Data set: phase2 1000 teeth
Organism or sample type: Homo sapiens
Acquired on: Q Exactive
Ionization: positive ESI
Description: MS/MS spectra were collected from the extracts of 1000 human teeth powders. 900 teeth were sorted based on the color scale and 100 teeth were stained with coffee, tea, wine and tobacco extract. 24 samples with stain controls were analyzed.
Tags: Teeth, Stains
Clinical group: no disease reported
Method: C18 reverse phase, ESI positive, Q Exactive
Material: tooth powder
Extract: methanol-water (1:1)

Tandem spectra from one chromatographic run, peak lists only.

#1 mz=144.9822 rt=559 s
ms2 = [(100.112,124),(103.956,139),(121.966,999),(144.982,72)]

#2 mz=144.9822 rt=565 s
ms2 = [(100.112,110),(103.956,123),(121.966,999),(144.982,91)]

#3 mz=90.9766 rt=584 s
ms2 = [(78.046,39),(86.941,58),(88.004,999),(89.002,425),(90.977,78)]

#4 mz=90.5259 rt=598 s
ms2 = [(79.018,999),(83.985,32),(88.004,65),(88.023,407)]

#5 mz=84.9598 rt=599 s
ms2 = [(84.960,999),(85.029,31),(85.040,111),(85.048,56),(85.076,88),(85.084,13)]
